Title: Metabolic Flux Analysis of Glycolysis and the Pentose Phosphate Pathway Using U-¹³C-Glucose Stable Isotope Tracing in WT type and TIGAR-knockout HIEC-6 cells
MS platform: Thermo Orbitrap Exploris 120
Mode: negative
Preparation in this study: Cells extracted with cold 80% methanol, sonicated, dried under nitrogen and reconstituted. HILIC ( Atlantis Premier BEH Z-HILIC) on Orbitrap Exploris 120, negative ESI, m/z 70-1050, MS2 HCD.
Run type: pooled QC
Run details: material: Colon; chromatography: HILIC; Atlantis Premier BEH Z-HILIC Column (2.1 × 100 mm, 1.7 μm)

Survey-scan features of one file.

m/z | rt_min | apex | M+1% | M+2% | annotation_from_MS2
165.0408 | 0.34 | 2.6e5 | - | - |
374.2447 | 0.34 | 1.5e7 | 23 | 3 |
389.2906 | 0.34 | 4.0e6 | 23 | 3 |
388.1553 | 0.34 | 1.0e6 | 26 | - | C24H22NO4-
343.1701 | 0.34 | 3.7e5 | 26 | - | C24H23O2-
165.8373 | 0.34 | 3.6e5 | - | - |
301.1661 | 0.35 | 4.5e5 | 17 | - |
277.1660 | 0.35 | 3.6e5 | - | - |
250.1449 | 0.35 | 3.4e5 | - | - |
339.1997 | 0.36 | 7.7e6 | 19 | 4 |
309.2797 | 0.36 | 7.5e5 | 21 | - |
211.1338 | 0.36 | 7.5e5 | 13 | - |
224.0271 | 0.36 | 5.1e5 | 14 | - |
337.3113 | 0.36 | 4.8e5 | 21 | - |
297.0470 | 0.36 | 2.9e5 | 26 | 16 |
297.2797 | 0.36 | 2.6e5 | - | - |
283.2641 | 0.37 | 7.2e7 | 20 | 2 |
223.0283 | 0.37 | 4.4e6 | - | - |
329.2486 | 0.37 | 2.3e6 | 23 | - |
365.2672 | 0.37 | 1.8e6 | 25 | - |
305.2486 | 0.37 | 1.3e6 | 24 | - |
239.0597 | 0.37 | 1.1e6 | - | - |
225.0252 | 0.37 | 5.0e5 | - | - |
307.2640 | 0.37 | 3.2e5 | 27 | - |
395.2441 | 0.37 | 2.9e5 | - | - |
295.2640 | 0.37 | 2.8e5 | - | - |
281.2486 | 0.37 | 3.0e7 | 21 | 3 |
325.1842 | 0.37 | 1.2e7 | 20 | 4 |
327.2328 | 0.37 | 3.9e6 | 25 | - |
303.2328 | 0.37 | 3.8e6 | 23 | 2 |
269.2485 | 0.37 | 2.2e6 | 20 | - |
155.0269 | 0.37 | 1.2e6 | - | - |
363.2514 | 0.37 | 7.0e5 | 22 | - |
241.0490 | 0.37 | 6.1e5 | - | - |
309.1738 | 0.37 | 5.0e5 | 21 | - |
341.2693 | 0.37 | 4.6e5 | 18 | - |
157.0239 | 0.37 | 4.5e5 | - | - |
353.2117 | 0.37 | 2.8e5 | 27 | - |
255.2328 | 0.38 | 1.5e8 | 18 | 1 |
311.1685 | 0.38 | 1.2e7 | 18 | 4 | C17H27O3S-
265.1478 | 0.38 | 6.3e6 | 13 | 4 | C12H25O4S-
279.2329 | 0.38 | 3.9e6 | 20 | 5 |
337.2359 | 0.38 | 3.4e6 | 21 | 3 |
301.2172 | 0.38 | 2.0e6 | 18 | - |
267.2328 | 0.38 | 2.0e6 | 23 | - |
249.1497 | 0.38 | 9.9e5 | 14 | - |
253.2173 | 0.39 | 7.6e6 | 17 | 13 |
241.2172 | 0.39 | 3.2e6 | 18 | - |
299.2014 | 0.39 | 9.5e5 | 21 | - |
370.2783 | 0.39 | 9.3e5 | 26 | 15 |
184.9841 | 0.39 | 6.3e5 | - | - |
277.2171 | 0.39 | 5.9e5 | 22 | - |
193.0869 | 0.39 | 3.3e5 | - | - |
297.1529 | 0.39 | 5.0e6 | 18 | 5 | C16H25O3S-
165.0408 | 0.39 | 9.3e5 | - | - |
251.2018 | 0.39 | 6.2e5 | 20 | - |
354.2470 | 0.39 | 6.0e5 | 23 | - |
356.2628 | 0.39 | 4.8e5 | 27 | - |
357.1493 | 0.39 | 3.9e5 | 35 | - |
277.1445 | 0.39 | 3.8e5 | - | - |
152.0353 | 0.39 | 3.7e5 | - | - |
227.2016 | 0.40 | 2.0e7 | 15 | 1 |
202.0788 | 0.40 | 1.6e6 | 9 | - |
297.2434 | 0.40 | 1.5e6 | 19 | 5 |
342.2470 | 0.40 | 1.2e6 | 23 | - |
203.0867 | 0.40 | 1.1e6 | - | - |
365.1392 | 0.40 | 1.1e6 | 22 | - |
239.2016 | 0.40 | 6.4e5 | 13 | - |
309.2049 | 0.40 | 6.0e5 | - | - |
299.0264 | 0.40 | 5.6e5 | 22 | - |
249.1860 | 0.40 | 5.1e5 | 19 | - |
201.0709 | 0.40 | 4.3e5 | - | - |
283.1104 | 0.40 | 3.5e5 | - | - |
171.1390 | 0.41 | 7.1e6 | 11 | - |
213.1859 | 0.41 | 2.8e6 | 14 | - |
225.1860 | 0.41 | 1.4e6 | 16 | 11 |
299.2590 | 0.41 | 7.6e5 | 24 | - |
237.1860 | 0.41 | 5.7e5 | - | - |
195.1390 | 0.42 | 1.6e6 | 12 | - |
239.1288 | 0.42 | 1.0e6 | 16 | - |
295.2276 | 0.42 | 4.7e5 | 18 | - |
199.1703 | 0.42 | 9.2e6 | 13 | 1 |
211.1703 | 0.42 | 1.4e6 | 12 | - |
269.2121 | 0.42 | 1.3e6 | 16 | - |
223.1703 | 0.42 | 5.7e5 | - | - |
281.1736 | 0.42 | 3.0e5 | 16 | - |
151.0401 | 0.42 | 2.9e5 | - | - |
185.1546 | 0.44 | 7.2e6 | 11 | - |
225.0719 | 0.44 | 1.7e6 | 9 | 5 | C8H18O3PS-
271.2278 | 0.44 | 1.0e6 | 19 | - |
267.1580 | 0.44 | 2.5e5 | - | - |
269.1312 | 0.45 | 3.0e6 | 21 | 2 |
197.1546 | 0.45 | 2.0e6 | 15 | - |
369.0560 | 0.45 | 3.7e5 | 27 | 22 |
230.9968 | 0.46 | 7.3e5 | - | - |
277.1444 | 0.46 | 5.6e5 | 18 | - |
171.1390 | 0.46 | 8.1e6 | 10 | - |
183.0047 | 0.46 | 1.0e6 | - | - | 2,4-Dinitrophenol, C6H4N2O5 [M-H]-
353.0487 | 0.46 | 1.0e6 | 20 | 4 |
273.1269 | 0.46 | 6.0e5 | 28 | - |
